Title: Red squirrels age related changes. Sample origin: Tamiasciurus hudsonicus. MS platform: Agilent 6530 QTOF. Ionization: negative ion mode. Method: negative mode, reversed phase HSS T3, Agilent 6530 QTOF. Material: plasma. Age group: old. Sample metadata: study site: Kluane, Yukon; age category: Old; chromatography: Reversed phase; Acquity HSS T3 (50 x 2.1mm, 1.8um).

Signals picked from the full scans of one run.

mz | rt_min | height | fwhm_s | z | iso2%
259.872 | 26.36 | 1.4e3 | 11 | - | -
885.549 | 26.37 | 1.4e3 | 4 | - | -
174.883 | 26.37 | 1.3e3 | 18 | - | -
200.859 | 26.38 | 2.1e3 | 12 | - | -
861.550 | 26.38 | 1.7e3 | 29 | - | -
466.307 | 26.38 | 1.3e3 | 27 | - | -
183.857 | 26.39 | 1.3e3 | 10 | - | -
230.871 | 26.40 | 2.0e3 | 10 | - | -
289.918 | 26.40 | 2.0e3 | 15 | - | -
303.898 | 26.41 | 1.6e3 | 15 | - | -
184.910 | 26.42 | 1.6e3 | 12 | - | -
954.600 | 26.46 | 1.7e3 | 9 | - | -
860.540 | 26.46 | 1.6e3 | 25 | - | -
887.585 | 26.47 | 2.8e3 | 8 | 1 | -
808.599 | 26.47 | 2.5e3 | 8 | - | -
886.612 | 26.48 | 3.4e3 | 8 | - | -
917.606 | 26.48 | 3.2e3 | 7 | 1 | -
876.592 | 26.48 | 1.6e3 | 8 | 1 | 39
904.580 | 26.48 | 1.4e3 | 9 | - | -
957.604 | 26.48 | 1.7e3 | 8 | 1 | 54
985.592 | 26.48 | 1.3e3 | 6 | - | -
821.631 | 26.49 | 7.0e3 | 8 | 1 | 50
889.616 | 26.49 | 3.5e3 | 8 | 1 | 45
968.636 | 26.49 | 1.8e3 | 8 | 1 | -
885.550 | 26.49 | 1.3e3 | 39 | - | -
866.552 | 26.50 | 2.2e3 | 7 | 1 | -
961.620 | 26.50 | 1.3e3 | 9 | 1 | -
798.564 | 26.51 | 4.6e3 | 7 | 1 | -
780.591 | 26.51 | 1.9e3 | 6 | - | -
967.634 | 26.52 | 3.3e3 | 8 | - | -
788.535 | 26.53 | 1.9e3 | 7 | 1 | 53
102.953 | 26.53 | 2.2e3 | 5 | - | -
750.536 | 26.58 | 1.7e3 | 6 | 1 | 24
654.559 | 26.59 | 2.5e3 | 6 | - | -
664.589 | 26.59 | 1.4e3 | 8 | - | -
834.624 | 26.61 | 3.8e3 | 8 | 1 | 17
769.621 | 26.62 | 1.5e3 | 6 | - | -
915.634 | 26.63 | 4.6e3 | 8 | 1 | 52
943.622 | 26.63 | 4.5e3 | 7 | 1 | 34
987.631 | 26.63 | 1.8e3 | 8 | - | -
993.651 | 26.63 | 5.0e3 | 8 | 1 | 21
630.560 | 26.63 | 2.8e3 | 6 | - | -
640.589 | 26.63 | 1.7e3 | 6 | 1 | -
983.621 | 26.64 | 2.5e3 | 8 | 1 | 61
726.535 | 26.65 | 1.8e3 | 6 | 1 | -
173.926 | 26.67 | 6.1e3 | 6 | - | -
115.955 | 26.67 | 1.5e3 | 93 | - | -
173.958 | 26.68 | 3.6e3 | 6 | - | -
159.947 | 26.69 | 1.9e3 | 31 | - | -
684.615 | 26.71 | 5.8e3 | 7 | 1 | 15
680.575 | 26.72 | 5.2e3 | 6 | 1 | 40
776.551 | 26.72 | 5.0e3 | 7 | 1 | 24
184.908 | 26.72 | 1.4e3 | 17 | - | -
132.869 | 26.72 | 1.3e3 | 62 | - | -
102.954 | 26.73 | 2.4e3 | 5 | - | -
690.603 | 26.73 | 2.0e3 | 7 | 1 | -
768.564 | 26.73 | 1.8e3 | 8 | 1 | -
164.920 | 26.74 | 1.9e3 | 10 | - | -
391.225 | 26.74 | 1.3e3 | 22 | - | -
888.570 | 26.76 | 1.4e3 | 65 | - | -
102.933 | 26.78 | 3.2e3 | 5 | - | -
230.872 | 26.78 | 1.6e3 | 7 | - | -
629.492 | 26.78 | 7.9e3 | 6 | 1 | 42
639.521 | 26.78 | 1.6e3 | 6 | 1 | -
242.943 | 26.78 | 1.4e3 | 84 | - | -
928.622 | 26.80 | 1.6e3 | 13 | - | -
861.628 | 26.81 | 2.1e3 | 5 | - | -
180.973 | 26.81 | 1.3e3 | 140 | - | -
289.919 | 26.82 | 1.8e3 | 56 | - | -
102.933 | 26.83 | 3.2e3 | 4 | - | -
102.953 | 26.83 | 2.3e3 | 4 | - | -
642.559 | 26.84 | 4.3e3 | 8 | 1 | 49
860.630 | 26.84 | 4.0e3 | 11 | - | -
738.534 | 26.85 | 4.3e3 | 7 | 1 | -
173.926 | 26.86 | 5.1e3 | 6 | - | -
173.957 | 26.86 | 2.6e3 | 6 | - | -
652.588 | 26.86 | 2.0e3 | 7 | - | -
255.233 | 26.86 | 1.3e3 | 39 | - | -
164.922 | 26.87 | 1.8e3 | 15 | - | -
188.905 | 26.88 | 1.4e3 | 5 | - | -
174.884 | 26.88 | 1.4e3 | 7 | - | -
780.590 | 26.88 | 1.3e3 | 7 | 1 | -
138.895 | 26.88 | 1.6e3 | 58 | - | -
847.640 | 26.89 | 1.6e3 | 14 | - | -
700.600 | 26.92 | 7.3e3 | 6 | 1 | 46
710.630 | 26.92 | 3.3e3 | 6 | 1 | 19
303.898 | 26.92 | 1.6e3 | 43 | - | -
230.870 | 26.93 | 1.7e3 | 3 | - | -
794.576 | 26.93 | 1.6e3 | 7 | - | -
173.926 | 26.95 | 5.4e3 | 3 | - | -
173.957 | 26.95 | 2.6e3 | 3 | - | -
844.643 | 26.95 | 1.9e3 | 7 | 1 | 25
756.590 | 26.98 | 2.6e3 | 6 | 1 | 19
230.872 | 26.98 | 2.0e3 | 5 | - | -
729.383 | 26.98 | 2.0e3 | 37 | - | -
883.689 | 26.99 | 1.9e3 | 7 | 1 | -
188.904 | 27.01 | 1.5e3 | 5 | - | -
583.281 | 27.01 | 1.4e3 | 80 | - | -
284.878 | 27.02 | 1.6e3 | 14 | - | -
249.843 | 27.02 | 1.3e3 | 27 | - | -
764.550 | 27.05 | 1.5e3 | 7 | - | -
719.456 | 27.09 | 1.7e3 | 5 | 1 | -
782.371 | 27.09 | 1.5e3 | 8 | - | -
665.536 | 27.11 | 5.3e3 | 7 | 1 | 12
230.875 | 27.13 | 1.6e3 | 7 | - | -
164.921 | 27.13 | 1.8e3 | 13 | - | -
971.621 | 27.16 | 1.3e3 | 9 | - | -
835.645 | 27.17 | 3.4e3 | 8 | 1 | 52
159.947 | 27.17 | 1.9e3 | 33 | - | -
173.957 | 27.18 | 3.2e3 | 8 | - | -
903.633 | 27.18 | 1.7e3 | 10 | 1 | 67
913.662 | 27.18 | 5.1e3 | 8 | 1 | 22
132.872 | 27.18 | 1.4e3 | 5 | - | -
981.650 | 27.19 | 2.4e3 | 8 | 1 | -
931.622 | 27.19 | 1.6e3 | 9 | - | -
102.953 | 27.20 | 2.4e3 | 8 | - | -
859.684 | 27.23 | 1.5e3 | 9 | 1 | -
174.880 | 27.23 | 1.3e3 | 14 | - | -
102.933 | 27.23 | 3.1e3 | 8 | - | -
164.924 | 27.24 | 1.9e3 | 8 | - | -
226.978 | 27.24 | 1.7e3 | 74 | - | -
173.928 | 27.25 | 5.6e3 | 19 | - | -
174.883 | 27.28 | 1.3e3 | 4 | - | -
764.549 | 27.29 | 1.3e3 | 10 | 1 | -
164.924 | 27.32 | 1.8e3 | 2 | - | -
871.688 | 27.32 | 1.5e3 | 9 | 1 | 25
102.942 | 27.33 | 3.3e3 | 5 | - | -
201.886 | 27.36 | 1.4e3 | 26 | - | -
814.587 | 27.40 | 1.7e3 | 8 | 1 | 31
164.921 | 27.41 | 2.0e3 | 14 | - | -
230.873 | 27.41 | 1.7e3 | 6 | - | -
856.687 | 27.44 | 1.5e3 | 8 | - | -
846.663 | 27.45 | 2.8e3 | 8 | - | -
886.654 | 27.45 | 2.8e3 | 9 | - | -
847.649 | 27.45 | 1.5e3 | 7 | 1 | 53
688.602 | 27.46 | 7.5e3 | 7 | 1 | 45
942.637 | 27.46 | 2.2e3 | 7 | 1 | 45
698.631 | 27.47 | 3.5e3 | 7 | 1 | -
887.608 | 27.47 | 1.9e3 | 6 | - | -
102.933 | 27.59 | 3.4e3 | 10 | - | -
750.556 | 27.59 | 1.5e3 | 7 | 1 | -
230.871 | 27.62 | 2.3e3 | 57 | - | -
887.566 | 27.63 | 2.2e3 | 55 | 1 | -
200.858 | 27.67 | 2.7e3 | 42 | - | -
810.591 | 27.67 | 1.5e3 | 7 | 1 | -
102.934 | 27.68 | 3.7e3 | 4 | 1 | -
102.953 | 27.68 | 2.7e3 | 4 | - | -
284.878 | 27.68 | 1.9e3 | 42 | 1 | -
289.919 | 27.70 | 1.3e3 | 76 | - | -
249.843 | 27.71 | 1.4e3 | 42 | - | -
861.546 | 27.72 | 1.4e3 | 103 | - | -
218.957 | 27.72 | 1.3e3 | 15 | - | -
183.856 | 27.76 | 1.6e3 | 42 | - | -
259.872 | 27.76 | 1.5e3 | 43 | - | -
776.566 | 27.79 | 1.5e3 | 6 | 1 | -
692.620 | 27.79 | 8.1e3 | 8 | 1 | 15
199.850 | 27.79 | 1.3e3 | 73 | - | -
132.941 | 27.81 | 5.9e3 | 121 | - | -
776.572 | 27.81 | 1.3e3 | 8 | 1 | -
475.289 | 27.84 | 5.5e3 | 33 | - | -
102.953 | 27.86 | 2.5e3 | 11 | - | -
742.537 | 27.87 | 1.5e3 | 25 | - | -
102.933 | 27.88 | 3.4e3 | 11 | - | -
164.924 | 27.90 | 2.0e3 | 4 | - | -
115.953 | 27.94 | 1.7e3 | 13 | - | -
918.653 | 27.94 | 1.5e3 | 10 | - | -
197.808 | 27.94 | 1.3e3 | 17 | - | -
218.956 | 27.95 | 1.4e3 | 23 | - | -
201.888 | 27.95 | 1.3e3 | 11 | - | -
995.666 | 27.96 | 3.5e3 | 10 | - | -
927.679 | 27.97 | 7.7e3 | 9 | - | -
164.921 | 27.97 | 1.8e3 | 7 | - | -
849.662 | 27.98 | 4.5e3 | 10 | 1 | -
945.640 | 27.98 | 2.0e3 | 9 | 1 | -
919.650 | 27.98 | 1.4e3 | 10 | 1 | -
996.669 | 27.99 | 1.9e3 | 11 | 1 | -
362.945 | 27.99 | 1.4e3 | 9 | - | -
928.681 | 27.99 | 4.5e3 | 9 | 1 | -
917.649 | 27.99 | 2.7e3 | 10 | - | -
159.947 | 27.99 | 1.9e3 | 26 | - | -
985.636 | 28.00 | 1.8e3 | 11 | 1 | -
173.928 | 28.01 | 5.7e3 | 112 | - | -
205.840 | 28.04 | 2.5e3 | 139 | - | -
255.232 | 28.04 | 1.5e3 | 65 | - | -
164.924 | 28.14 | 2.0e3 | 6 | - | -
242.943 | 28.17 | 1.3e3 | 35 | - | -
658.591 | 28.22 | 2.5e3 | 8 | - | -
798.588 | 28.22 | 1.4e3 | 4 | - | -
754.565 | 28.23 | 2.6e3 | 8 | 1 | -
184.909 | 28.23 | 1.3e3 | 35 | - | -
249.842 | 28.24 | 1.3e3 | 3 | - | -
742.536 | 28.24 | 2.0e3 | 55 | - | -
102.933 | 28.34 | 3.3e3 | 2 | - | -
102.953 | 28.34 | 2.7e3 | 2 | - | -
702.618 | 28.34 | 7.0e3 | 7 | 1 | 43
164.923 | 28.34 | 2.0e3 | 27 | - | -
712.648 | 28.35 | 3.1e3 | 8 | 1 | 17
102.942 | 28.36 | 3.1e3 | 4 | - | -
159.947 | 28.36 | 1.3e3 | 23 | - | -
659.523 | 28.42 | 1.3e3 | 8 | 1 | -
102.953 | 28.43 | 2.7e3 | 10 | - | -
657.523 | 28.44 | 3.0e3 | 7 | 1 | -
132.869 | 28.44 | 1.5e3 | 9 | - | -
780.581 | 28.45 | 2.3e3 | 8 | 1 | 29
684.607 | 28.47 | 2.2e3 | 8 | 1 | 45
102.933 | 28.49 | 3.1e3 | 10 | - | -
680.621 | 28.49 | 7.6e3 | 8 | 1 | -
230.871 | 28.50 | 2.2e3 | 22 | - | -
132.871 | 28.53 | 1.4e3 | 2 | - | -
102.944 | 28.59 | 3.0e3 | 9 | - | -
164.920 | 28.62 | 1.8e3 | 9 | - | -
284.880 | 28.69 | 1.3e3 | 4 | - | -
230.872 | 28.69 | 2.1e3 | 32 | - | -
792.580 | 28.70 | 1.9e3 | 9 | - | -
188.903 | 28.71 | 1.8e3 | 67 | - | -
696.607 | 28.73 | 2.0e3 | 8 | 1 | 42
249.843 | 28.74 | 1.3e3 | 32 | - | -
102.953 | 28.78 | 2.7e3 | 9 | - | -
164.923 | 28.78 | 2.0e3 | 30 | - | -
284.878 | 28.81 | 1.7e3 | 98 | - | -
102.944 | 28.89 | 3.0e3 | 5 | - | -
132.869 | 28.90 | 1.4e3 | 29 | - | -
102.953 | 28.95 | 2.7e3 | 2 | - | -
242.943 | 29.04 | 1.5e3 | 30 | - | -
102.934 | 29.05 | 3.6e3 | 6 | 1 | -
102.953 | 29.05 | 2.8e3 | 6 | - | -
810.530 | 29.09 | 4.5e3 | 31 | 1 | -
138.893 | 29.09 | 1.3e3 | 6 | - | -
226.978 | 29.12 | 1.3e3 | 55 | - | -
188.903 | 29.15 | 1.7e3 | 57 | - | -
102.943 | 29.17 | 3.0e3 | 3 | - | -
230.871 | 29.17 | 1.9e3 | 17 | - | -
786.530 | 29.22 | 3.2e3 | 35 | - | -
768.572 | 29.22 | 1.7e3 | 10 | 1 | -
672.606 | 29.24 | 1.3e3 | 4 | 1 | 51
102.933 | 29.24 | 3.2e3 | 7 | - | -
164.921 | 29.24 | 2.0e3 | 16 | - | -
768.580 | 29.25 | 1.8e3 | 5 | 1 | 21
102.953 | 29.26 | 2.6e3 | 7 | - | -
787.533 | 29.26 | 1.6e3 | 33 | - | -
162.839 | 29.27 | 1.3e3 | 54 | - | -
132.869 | 29.29 | 1.3e3 | 21 | - | -
230.871 | 29.42 | 1.9e3 | 16 | - | -
164.920 | 29.44 | 1.9e3 | 5 | - | -
132.869 | 29.44 | 1.5e3 | 24 | - | -
164.924 | 29.54 | 2.1e3 | 12 | - | -
778.587 | 29.55 | 1.4e3 | 10 | - | -
102.943 | 29.61 | 3.0e3 | 10 | - | -
201.886 | 29.79 | 1.4e3 | 11 | - | -
